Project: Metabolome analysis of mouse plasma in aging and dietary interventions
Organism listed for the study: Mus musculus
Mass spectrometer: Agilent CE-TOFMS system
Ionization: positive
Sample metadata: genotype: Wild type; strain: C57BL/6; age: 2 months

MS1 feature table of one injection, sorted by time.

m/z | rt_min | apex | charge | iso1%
182.033 | 13.40 | 2.9e3 | - | -
182.038 | 13.41 | 3.0e3 | - | -
425.213 | 13.42 | 6.7e3 | - | -
267.234 | 13.46 | 2.5e3 | - | -
77.047 | 13.50 | 5.0e3 | - | -
162.991 | 13.50 | 4.1e3 | - | -
210.137 | 13.51 | 8.6e3 | - | -
66.277 | 13.54 | 7.2e3 | - | -
182.038 | 13.55 | 2.7e3 | - | -
134.997 | 13.56 | 5.4e3 | - | -
116.986 | 13.58 | 4.8e3 | - | -
68.020 | 13.58 | 4.2e3 | - | -
66.469 | 13.59 | 5.5e3 | - | -
162.990 | 13.59 | 3.6e3 | - | -
67.162 | 13.59 | 3.4e3 | - | -
297.239 | 13.59 | 2.4e3 | - | -
65.864 | 13.60 | 1.0e4 | - | -
311.254 | 13.60 | 4.7e3 | - | -
117.010 | 13.60 | 2.8e3 | - | -
64.984 | 13.60 | 2.6e3 | - | -
66.371 | 13.61 | 6.0e3 | - | -
66.794 | 13.61 | 3.8e3 | - | -
66.992 | 13.61 | 3.1e3 | - | -
425.213 | 13.62 | 6.2e3 | - | -
66.211 | 13.66 | 8.3e3 | - | -
64.018 | 13.66 | 4.2e3 | - | -
83.149 | 13.67 | 2.9e3 | - | -
69.000 | 13.69 | 5.2e3 | - | -
66.869 | 13.69 | 3.4e3 | - | -
67.242 | 13.69 | 2.9e3 | - | -
87.079 | 13.69 | 2.6e3 | - | -
66.413 | 13.71 | 5.9e3 | - | -
183.216 | 13.71 | 2.5e3 | - | -
160.133 | 13.72 | 2.4e4 | 1 | 11
66.182 | 13.72 | 1.2e4 | - | -
66.554 | 13.72 | 4.8e3 | - | -
67.219 | 13.72 | 2.8e3 | - | -
66.024 | 13.74 | 8.6e3 | - | -
413.331 | 13.75 | 3.0e3 | - | -
66.935 | 13.77 | 3.2e3 | - | -
66.992 | 13.79 | 3.1e3 | - | -
107.069 | 13.80 | 3.7e3 | - | -
66.319 | 13.82 | 6.7e3 | - | -
66.587 | 13.84 | 4.9e3 | - | -
68.019 | 13.84 | 3.8e3 | - | -
84.962 | 13.84 | 2.6e3 | - | -
162.995 | 13.85 | 3.2e3 | - | -
66.606 | 13.88 | 4.6e3 | - | -
64.980 | 13.88 | 2.6e3 | - | -
65.916 | 13.91 | 9.9e3 | - | -
66.230 | 13.95 | 8.1e3 | - | -
134.997 | 13.95 | 5.5e3 | - | -
162.990 | 13.95 | 3.8e3 | - | -
66.474 | 13.96 | 5.1e3 | - | -
66.719 | 13.96 | 4.1e3 | - | -
66.253 | 13.97 | 7.3e3 | - | -
68.016 | 13.97 | 3.8e3 | - | -
107.072 | 13.98 | 3.7e3 | - | -
138.583 | 14.00 | 3.3e3 | - | -
97.202 | 14.01 | 2.6e3 | - | -
66.502 | 14.02 | 5.2e3 | - | -
64.980 | 14.02 | 2.6e3 | - | -
66.024 | 14.04 | 8.9e3 | - | -
107.069 | 14.04 | 4.1e3 | - | -
66.277 | 14.06 | 7.1e3 | - | -
297.239 | 14.08 | 2.7e3 | - | -
67.257 | 14.09 | 2.8e3 | - | -
83.149 | 14.10 | 3.1e3 | - | -
67.021 | 14.12 | 3.1e3 | - | -
66.160 | 14.16 | 1.3e4 | - | -
51.105 | 14.16 | 2.7e3 | - | -
66.352 | 14.17 | 6.6e3 | - | -
64.017 | 14.19 | 4.6e3 | - | -
66.959 | 14.20 | 3.3e3 | - | -
66.804 | 14.22 | 3.8e3 | - | -
355.281 | 14.24 | 6.3e3 | - | -
66.841 | 14.24 | 3.5e3 | - | -
68.075 | 14.24 | 2.8e3 | - | -
74.135 | 14.25 | 2.6e3 | - | -
117.010 | 14.27 | 3.1e3 | - | -
425.220 | 14.28 | 6.8e3 | - | -
385.291 | 14.28 | 2.7e3 | - | -
66.780 | 14.30 | 3.7e3 | - | -
144.140 | 14.32 | 5.9e3 | - | -
64.984 | 14.32 | 2.7e3 | - | -
162.995 | 14.34 | 3.4e3 | - | -
64.016 | 14.38 | 3.8e3 | - | -
183.211 | 14.38 | 2.6e3 | - | -
68.019 | 14.39 | 3.9e3 | - | -
162.990 | 14.40 | 3.8e3 | - | -
130.158 | 14.41 | 3.7e3 | - | -
66.028 | 14.42 | 8.6e3 | - | -
425.220 | 14.44 | 6.7e3 | - | -
182.033 | 14.46 | 3.2e3 | - | -
67.200 | 14.47 | 3.0e3 | - | -
309.169 | 14.49 | 1.5e4 | - | -
310.169 | 14.49 | 2.8e3 | - | -
165.003 | 14.52 | 2.9e3 | - | -
65.944 | 14.55 | 9.0e3 | - | -
66.498 | 14.55 | 5.1e3 | - | -
68.018 | 14.56 | 4.0e3 | - | -
164.984 | 14.56 | 2.8e3 | - | -
107.072 | 14.57 | 3.6e3 | - | -
66.940 | 14.57 | 3.1e3 | - | -
97.203 | 14.58 | 3.6e3 | - | -
67.294 | 14.59 | 2.7e3 | - | -
66.451 | 14.61 | 5.3e3 | - | -
197.224 | 14.61 | 2.6e3 | - | -
116.986 | 14.66 | 5.6e3 | - | -
67.021 | 14.67 | 3.1e3 | - | -
67.366 | 14.67 | 2.6e3 | - | -
162.990 | 14.68 | 4.5e3 | 1 | 21
413.324 | 14.68 | 3.8e3 | - | -
74.135 | 14.69 | 2.7e3 | - | -
68.998 | 14.74 | 5.5e3 | - | -
184.170 | 14.75 | 1.0e4 | - | -
162.995 | 14.75 | 3.5e3 | - | -
182.033 | 14.75 | 3.2e3 | - | -
66.578 | 14.76 | 4.6e3 | - | -
66.230 | 14.78 | 7.9e3 | - | -
66.253 | 14.78 | 7.6e3 | - | -
66.987 | 14.78 | 3.1e3 | - | -
425.220 | 14.79 | 6.6e3 | - | -
224.151 | 14.81 | 1.4e4 | - | -
189.124 | 14.81 | 3.6e3 | - | -
67.200 | 14.82 | 3.1e3 | - | -
65.668 | 14.85 | 1.6e4 | - | -
66.399 | 14.87 | 5.9e3 | - | -
425.213 | 14.89 | 6.6e3 | - | -
84.962 | 14.89 | 2.6e3 | - | -
68.080 | 14.89 | 2.5e3 | - | -
162.990 | 14.91 | 3.5e3 | - | -
65.963 | 14.92 | 8.7e3 | - | -
117.010 | 14.94 | 3.1e3 | - | -
243.188 | 14.94 | 2.5e3 | - | -
66.230 | 14.95 | 8.4e3 | - | -
97.202 | 14.96 | 2.6e3 | - | -
65.996 | 14.97 | 8.8e3 | - | -
297.245 | 14.97 | 2.6e3 | - | -
243.181 | 14.97 | 2.6e3 | - | -
197.229 | 14.97 | 2.5e3 | - | -
66.277 | 14.98 | 7.3e3 | - | -
65.855 | 15.00 | 1.1e4 | - | -
267.228 | 15.00 | 2.4e3 | - | -
425.220 | 15.01 | 6.8e3 | - | -
68.021 | 15.04 | 4.0e3 | - | -
64.018 | 15.05 | 4.7e3 | - | -
158.154 | 15.06 | 1.2e4 | - | -
135.002 | 15.08 | 5.6e3 | - | -
162.995 | 15.08 | 3.8e3 | - | -
67.002 | 15.09 | 3.0e3 | - | -
385.291 | 15.09 | 2.8e3 | - | -
66.160 | 15.12 | 1.3e4 | - | -
97.211 | 15.12 | 4.0e3 | - | -
83.149 | 15.12 | 3.2e3 | - | -
151.090 | 15.17 | 4.1e3 | - | -
87.081 | 15.17 | 2.5e3 | - | -
107.072 | 15.18 | 3.9e3 | - | -
66.328 | 15.19 | 6.9e3 | - | -
197.224 | 15.19 | 2.5e3 | - | -
66.841 | 15.25 | 3.6e3 | - | -
167.019 | 15.27 | 2.4e4 | - | -
84.962 | 15.27 | 3.0e3 | - | -
66.160 | 15.29 | 1.3e4 | - | -
69.000 | 15.29 | 5.2e3 | - | -
66.408 | 15.30 | 5.6e3 | - | -
162.990 | 15.30 | 3.8e3 | - | -
66.705 | 15.31 | 4.0e3 | - | -
65.949 | 15.32 | 9.3e3 | - | -
107.073 | 15.32 | 3.1e3 | - | -
83.149 | 15.32 | 2.9e3 | - | -
162.995 | 15.34 | 2.9e3 | - | -
66.832 | 15.39 | 3.5e3 | - | -
67.266 | 15.39 | 2.7e3 | - | -
67.313 | 15.39 | 2.6e3 | - | -
68.997 | 15.40 | 5.4e3 | - | -
66.851 | 15.40 | 3.5e3 | - | -
67.403 | 15.41 | 2.5e3 | - | -
162.990 | 15.42 | 4.6e3 | - | -
66.314 | 15.48 | 6.6e3 | - | -
69.000 | 15.48 | 4.8e3 | - | -
182.033 | 15.48 | 3.2e3 | - | -
66.780 | 15.49 | 3.8e3 | - | -
107.069 | 15.49 | 3.7e3 | - | -
68.020 | 15.51 | 3.8e3 | - | -
297.239 | 15.51 | 2.6e3 | - | -
425.220 | 15.52 | 6.8e3 | - | -
385.298 | 15.52 | 2.4e3 | - | -
164.984 | 15.54 | 2.5e3 | - | -
297.245 | 15.56 | 2.5e3 | - | -
107.072 | 15.57 | 3.9e3 | - | -
66.160 | 15.58 | 1.3e4 | - | -
66.347 | 15.58 | 6.3e3 | - | -
84.077 | 15.58 | 2.6e3 | - | -
69.000 | 15.60 | 4.6e3 | - | -
51.106 | 15.60 | 2.7e3 | - | -
67.162 | 15.61 | 3.6e3 | - | -
297.239 | 15.62 | 2.5e3 | - | -
66.230 | 15.64 | 8.0e3 | - | -
66.253 | 15.64 | 7.5e3 | - | -
107.069 | 15.65 | 3.8e3 | - | -
68.017 | 15.66 | 3.8e3 | - | -
66.978 | 15.66 | 3.2e3 | - | -
66.747 | 15.67 | 4.0e3 | - | -
87.081 | 15.67 | 2.8e3 | - | -
66.719 | 15.68 | 3.9e3 | - | -
425.213 | 15.69 | 6.5e3 | - | -
116.986 | 15.69 | 4.6e3 | - | -
297.245 | 15.69 | 2.5e3 | - | -
66.005 | 15.72 | 8.9e3 | - | -
66.917 | 15.72 | 3.2e3 | - | -
267.228 | 15.74 | 2.5e3 | - | -
134.997 | 15.77 | 6.3e3 | - | -
67.026 | 15.78 | 3.3e3 | - | -
66.436 | 15.79 | 5.7e3 | - | -
116.996 | 15.79 | 5.1e3 | - | -
107.072 | 15.79 | 4.0e3 | - | -
162.995 | 15.79 | 3.8e3 | - | -
216.197 | 15.80 | 3.0e3 | - | -
66.465 | 15.81 | 5.3e3 | - | -
66.658 | 15.81 | 4.2e3 | - | -
66.380 | 15.84 | 6.0e3 | - | -
68.020 | 15.84 | 4.3e3 | - | -
66.028 | 15.85 | 8.8e3 | - | -
65.789 | 15.86 | 1.2e4 | - | -
67.408 | 15.87 | 2.5e3 | - | -
66.596 | 15.88 | 4.8e3 | - | -
117.010 | 15.88 | 3.0e3 | - | -
116.986 | 15.89 | 4.4e3 | - | -
67.328 | 15.89 | 2.6e3 | - | -
68.076 | 15.90 | 2.4e3 | - | -
413.323 | 15.91 | 3.7e3 | - | -
104.071 | 15.95 | 5.0e3 | - | -
135.002 | 15.98 | 6.0e3 | - | -
84.962 | 15.98 | 3.0e3 | - | -
74.135 | 15.98 | 2.7e3 | - | -
66.230 | 15.99 | 7.8e3 | - | -
162.990 | 15.99 | 4.9e3 | - | -
165.058 | 15.99 | 3.2e3 | - | -
164.984 | 15.99 | 2.6e3 | - | -
244.098 | 16.00 | 2.7e3 | - | -
66.483 | 16.07 | 5.2e3 | - | -
68.998 | 16.08 | 5.7e3 | - | -
83.149 | 16.10 | 3.1e3 | - | -
84.077 | 16.12 | 2.6e3 | - | -
97.212 | 16.15 | 3.1e3 | - | -
297.239 | 16.17 | 2.6e3 | - | -
179.026 | 16.17 | 2.5e3 | - | -
182.032 | 16.18 | 3.0e3 | - | -
297.245 | 16.19 | 2.6e3 | - | -
66.832 | 16.20 | 3.6e3 | - | -
125.039 | 16.25 | 3.3e3 | - | -
117.010 | 16.30 | 3.1e3 | - | -
116.996 | 16.37 | 6.8e3 | - | -
66.399 | 16.37 | 5.9e3 | - | -
162.990 | 16.37 | 5.2e3 | - | -
84.962 | 16.37 | 3.3e3 | - | -
65.986 | 16.38 | 8.9e3 | - | -
413.331 | 16.38 | 3.3e3 | - | -
87.081 | 16.38 | 2.8e3 | - | -
297.238 | 16.38 | 2.6e3 | - | -
68.076 | 16.38 | 2.5e3 | - | -
97.211 | 16.39 | 3.3e3 | - | -
134.997 | 16.46 | 4.2e3 | - | -
67.408 | 16.46 | 2.5e3 | - | -
66.230 | 16.47 | 7.8e3 | - | -
66.371 | 16.48 | 5.9e3 | - | -
68.067 | 16.48 | 2.6e3 | - | -
66.253 | 16.49 | 7.6e3 | - | -
67.162 | 16.50 | 3.4e3 | - | -
162.995 | 16.52 | 3.1e3 | - | -
83.149 | 16.54 | 2.8e3 | - | -
117.010 | 16.54 | 2.7e3 | - | -
65.808 | 16.55 | 1.2e4 | - | -
107.063 | 16.55 | 5.2e3 | - | -
240.145 | 16.55 | 4.7e3 | - | -
457.353 | 16.57 | 3.1e3 | - | -
413.331 | 16.58 | 3.1e3 | - | -
65.995 | 16.65 | 8.5e3 | - | -
140.071 | 16.65 | 2.6e3 | - | -
72.082 | 16.67 | 6.2e3 | - | -
252.180 | 16.67 | 6.0e3 | - | -
217.156 | 16.67 | 4.9e3 | - | -
66.568 | 16.68 | 4.6e3 | - | -
74.135 | 16.69 | 2.6e3 | - | -
66.747 | 16.70 | 3.8e3 | - | -
67.200 | 16.70 | 3.1e3 | - | -
67.162 | 16.72 | 3.4e3 | - | -
67.011 | 16.74 | 3.1e3 | - | -
135.002 | 16.75 | 4.8e3 | - | -
68.071 | 16.76 | 2.4e3 | - | -
74.135 | 16.77 | 2.6e3 | - | -
151.090 | 16.78 | 3.9e3 | - | -
311.254 | 16.80 | 5.0e3 | - | -
97.216 | 16.80 | 4.3e3 | - | -
66.874 | 16.82 | 3.7e3 | - | -
116.986 | 16.84 | 5.2e3 | - | -
67.025 | 16.86 | 3.2e3 | - | -
66.766 | 16.87 | 3.8e3 | - | -
66.794 | 16.88 | 3.6e3 | - | -
258.210 | 16.88 | 2.5e3 | - | -
68.022 | 16.89 | 4.3e3 | - | -
64.984 | 16.89 | 2.5e3 | - | -
182.032 | 16.90 | 3.2e3 | - | -
97.171 | 16.92 | 8.3e3 | - | -
83.149 | 16.92 | 3.0e3 | - | -
66.160 | 16.94 | 1.3e4 | - | -
68.016 | 16.96 | 4.6e3 | - | -
162.995 | 16.98 | 3.4e3 | - | -
116.996 | 16.99 | 5.5e3 | - | -
66.653 | 16.99 | 4.2e3 | - | -
162.990 | 17.01 | 4.4e3 | - | -
65.921 | 17.02 | 9.7e3 | - | -
135.002 | 17.02 | 5.4e3 | - | -
84.959 | 17.02 | 2.7e3 | - | -
134.997 | 17.04 | 5.4e3 | - | -
67.162 | 17.09 | 3.3e3 | - | -
162.995 | 17.10 | 3.4e3 | - | -
66.159 | 17.11 | 1.3e4 | - | -
67.021 | 17.11 | 3.0e3 | - | -
130.086 | 17.14 | 3.6e3 | - | -
130.090 | 17.15 | 4.6e3 | - | -
66.737 | 17.16 | 4.0e3 | - | -
66.024 | 17.19 | 8.7e3 | - | -
67.408 | 17.19 | 2.5e3 | - | -
231.172 | 17.20 | 3.6e3 | - | -
64.980 | 17.20 | 2.8e3 | - | -
83.149 | 17.20 | 2.7e3 | - | -
86.098 | 17.21 | 2.7e3 | - | -
266.199 | 17.22 | 4.2e3 | - | -
66.277 | 17.24 | 7.2e3 | - | -
67.304 | 17.25 | 2.5e3 | - | -
51.106 | 17.26 | 2.6e3 | - | -
66.559 | 17.27 | 4.9e3 | - | -
65.883 | 17.30 | 1.0e4 | - | -
66.992 | 17.30 | 2.9e3 | - | -
67.021 | 17.31 | 3.3e3 | - | -
67.200 | 17.31 | 3.0e3 | - | -
182.037 | 17.31 | 2.5e3 | - | -
162.990 | 17.32 | 4.1e3 | - | -
67.219 | 17.32 | 2.9e3 | - | -
65.672 | 17.36 | 1.7e4 | - | -
68.018 | 17.36 | 3.8e3 | - | -
68.021 | 17.38 | 4.0e3 | - | -
297.245 | 17.38 | 2.6e3 | - | -
61.041 | 17.40 | 2.6e3 | - | -
66.371 | 17.41 | 5.9e3 | - | -
162.995 | 17.44 | 3.3e3 | - | -
116.986 | 17.45 | 4.8e3 | - | -
117.010 | 17.45 | 3.0e3 | - | -
316.215 | 17.46 | 2.0e4 | - | -
317.214 | 17.46 | 3.6e3 | 1 | 22
385.291 | 17.46 | 2.6e3 | 1 | 28
66.342 | 17.48 | 6.5e3 | - | -
302.198 | 17.49 | 2.9e3 | - | -
65.991 | 17.50 | 9.3e3 | - | -
64.979 | 17.50 | 2.7e3 | - | -
182.038 | 17.55 | 2.8e3 | - | -
116.986 | 17.56 | 4.9e3 | - | -
182.033 | 17.57 | 3.0e3 | - | -
51.106 | 17.58 | 2.5e3 | - | -
107.072 | 17.59 | 4.1e3 | - | -
425.219 | 17.60 | 7.1e3 | - | -
66.964 | 17.60 | 3.1e3 | - | -
116.996 | 17.61 | 5.8e3 | - | -
67.025 | 17.62 | 3.2e3 | - | -
316.279 | 17.65 | 3.6e3 | - | -
117.092 | 17.66 | 1.0e4 | - | -
67.361 | 17.66 | 2.5e3 | - | -
66.526 | 17.67 | 4.9e3 | - | -
297.245 | 17.70 | 2.6e3 | - | -
135.002 | 17.71 | 6.9e3 | - | -
297.238 | 17.71 | 2.7e3 | - | -
68.075 | 17.74 | 2.5e3 | - | -
87.084 | 17.75 | 2.4e3 | - | -
65.874 | 17.77 | 1.0e4 | - | -
68.018 | 17.77 | 3.9e3 | - | -
162.995 | 17.79 | 3.8e3 | - | -
116.986 | 17.80 | 4.1e3 | - | -
66.672 | 17.81 | 4.2e3 | - | -
83.149 | 17.82 | 2.8e3 | - | -
66.756 | 17.84 | 4.0e3 | - | -
162.990 | 17.84 | 3.1e3 | - | -
66.296 | 17.86 | 6.7e3 | - | -
66.024 | 17.87 | 8.6e3 | - | -
66.488 | 17.89 | 5.2e3 | - | -
68.023 | 17.89 | 3.9e3 | - | -
162.995 | 17.89 | 3.1e3 | - | -
385.291 | 17.89 | 2.5e3 | - | -
66.907 | 17.90 | 3.3e3 | - | -
66.879 | 17.91 | 3.3e3 | - | -
65.808 | 17.92 | 1.2e4 | - | -
66.841 | 17.92 | 3.9e3 | - | -
151.095 | 17.94 | 3.9e3 | - | -
152.057 | 17.95 | 3.1e3 | - | -
151.056 | 17.96 | 6.2e3 | - | -
152.053 | 17.96 | 3.2e3 | - | -
66.024 | 17.98 | 8.5e3 | - | -
67.025 | 17.98 | 2.9e3 | - | -
64.979 | 17.98 | 2.6e3 | - | -
